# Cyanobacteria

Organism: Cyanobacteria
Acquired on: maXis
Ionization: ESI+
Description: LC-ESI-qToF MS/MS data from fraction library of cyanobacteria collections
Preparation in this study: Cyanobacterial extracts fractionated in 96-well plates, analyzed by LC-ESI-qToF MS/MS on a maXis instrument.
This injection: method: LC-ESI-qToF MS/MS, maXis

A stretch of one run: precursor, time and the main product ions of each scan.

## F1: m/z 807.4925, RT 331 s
215.819/56%
335.279/52%
372.164/56%
383.138/56%
406.276/52%
413.319/54%
490.873/62%
733.196/50%
747.535/100%
804.745/52%

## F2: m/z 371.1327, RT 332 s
100.080/72%
115.084/55%
258.278/100%
269.099/58%
279.173/64%
327.232/54%
329.161/54%
329.202/59%
338.186/60%
368.209/64%

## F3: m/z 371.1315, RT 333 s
145.102/78%
154.942/86%
163.115/86%
211.120/79%
293.210/87%
296.048/94%
302.918/78%
327.194/100%
345.208/84%
369.182/76%

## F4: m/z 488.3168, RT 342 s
359.209/22%
365.146/40%
383.157/24%
401.165/23%
406.173/21%
419.178/58%
424.181/27%
425.269/19%
442.193/100%
471.331/54%

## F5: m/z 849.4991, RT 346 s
455.258/16%
711.514/21%
729.521/23%
771.539/27%
789.546/100%
790.545/61%
791.549/12%
808.012/16%
831.564/17%
833.569/14%

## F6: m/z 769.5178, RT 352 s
147.045/51%
201.165/57%
216.922/53%
319.235/55%
643.507/75%
644.512/59%
716.554/64%
733.572/91%
751.572/100%
752.567/79%

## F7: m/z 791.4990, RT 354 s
226.957/100%
264.957/47%
597.831/57%
609.413/57%
635.324/47%
651.166/49%
684.678/56%
782.391/47%
786.471/47%
789.582/73%

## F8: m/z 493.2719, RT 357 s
165.057/69%
174.003/69%
183.106/81%
313.275/100%
331.280/90%
365.256/73%
384.163/99%
406.194/71%
424.177/90%
434.292/95%

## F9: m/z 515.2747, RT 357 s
325.163/82%
371.163/100%
375.207/67%
414.879/67%
425.299/84%
453.149/66%
485.791/70%
497.221/70%
511.836/70%
512.336/66%

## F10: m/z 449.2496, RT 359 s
215.062/22%
365.146/47%
366.145/24%
383.157/61%
401.164/100%
402.163/22%
405.166/31%
412.685/20%
419.179/30%
420.176/36%

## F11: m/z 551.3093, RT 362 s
195.104/64%
229.060/53%
287.152/70%
288.149/73%
334.719/58%
416.229/69%
443.165/60%
469.185/64%
491.226/59%
549.336/100%

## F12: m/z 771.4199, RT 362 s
133.103/55%
149.130/61%
258.138/54%
423.225/53%
430.200/61%
469.263/62%
695.540/53%
734.574/55%
769.424/60%
769.588/100%

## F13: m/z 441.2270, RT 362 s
146.089/76%
235.128/75%
273.890/100%
295.724/73%
360.325/78%
371.159/98%
372.176/98%
406.190/75%
408.330/85%
430.208/75%

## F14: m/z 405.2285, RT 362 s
151.068/82%
159.114/95%
253.170/82%
260.316/91%
309.244/85%
323.682/87%
331.233/93%
338.717/100%
361.296/87%
365.215/84%

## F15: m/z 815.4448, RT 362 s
147.086/90%
149.094/92%
319.219/97%
329.125/80%
404.772/97%
405.208/86%
442.206/92%
680.534/95%
684.938/100%
760.379/88%

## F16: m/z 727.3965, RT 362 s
107.091/85%
144.985/78%
323.056/96%
330.849/85%
371.166/80%
399.198/82%
469.272/80%
503.130/100%
507.124/89%
588.806/87%

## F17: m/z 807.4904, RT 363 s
173.127/75%
285.246/75%
291.238/88%
314.282/93%
671.524/100%
731.541/76%
747.546/84%
775.461/87%
805.028/76%
805.585/91%

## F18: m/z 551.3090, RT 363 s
139.010/50%
199.099/45%
253.092/45%
388.960/48%
392.098/53%
393.727/47%
435.387/47%
471.136/50%
549.334/100%
549.664/50%

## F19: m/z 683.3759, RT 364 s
248.150/57%
255.151/61%
264.177/56%
285.147/56%
335.174/58%
371.165/71%
405.240/64%
408.320/100%
409.320/81%
652.777/77%

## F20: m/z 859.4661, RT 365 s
286.163/83%
348.124/83%
363.247/75%
420.176/82%
607.194/83%
705.246/85%
728.785/85%
735.197/78%
832.735/77%
857.544/100%

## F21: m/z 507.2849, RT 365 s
111.045/100%
185.082/70%
262.150/68%
385.666/74%
417.269/71%
444.985/68%
471.762/66%
483.228/66%
483.744/68%
505.312/82%

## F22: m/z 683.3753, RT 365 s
133.951/96%
173.138/86%
243.119/95%
258.925/89%
285.251/100%
430.687/89%
584.237/82%
599.340/84%
613.851/91%
680.372/91%

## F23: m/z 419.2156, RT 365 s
112.050/69%
133.087/61%
179.103/65%
233.113/65%
235.135/63%
283.131/91%
351.705/68%
360.240/76%
389.230/63%
417.261/100%

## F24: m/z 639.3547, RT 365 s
137.061/44%
306.970/43%
335.127/42%
338.896/40%
371.159/100%
391.201/40%
495.531/43%
535.642/44%
637.237/40%
637.362/43%

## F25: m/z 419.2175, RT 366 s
142.063/59%
163.023/75%
259.181/65%
285.107/100%
321.249/64%
330.187/59%
345.692/80%
360.812/60%
390.232/60%
417.258/82%

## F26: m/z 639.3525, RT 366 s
219.096/53%
245.135/100%
340.161/59%
371.164/55%
372.172/61%
373.173/56%
433.777/56%
456.351/72%
606.057/60%
633.940/55%

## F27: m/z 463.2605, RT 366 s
137.869/43%
205.135/44%
303.185/42%
310.137/42%
383.162/52%
389.230/42%
401.164/65%
415.142/50%
439.207/47%
461.288/100%

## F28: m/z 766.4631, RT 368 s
107.085/56%
133.082/100%
171.117/61%
200.111/63%
230.178/54%
486.879/54%
489.160/54%
669.430/98%
719.372/55%
736.909/65%

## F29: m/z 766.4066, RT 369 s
133.092/62%
207.175/66%
226.956/62%
247.207/62%
408.315/100%
441.278/68%
464.252/66%
536.591/66%
601.623/61%
669.419/75%

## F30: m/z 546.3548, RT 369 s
165.088/24%
177.106/39%
186.094/23%
207.015/25%
247.206/24%
248.197/36%
433.484/27%
497.376/23%
529.380/100%
530.368/24%
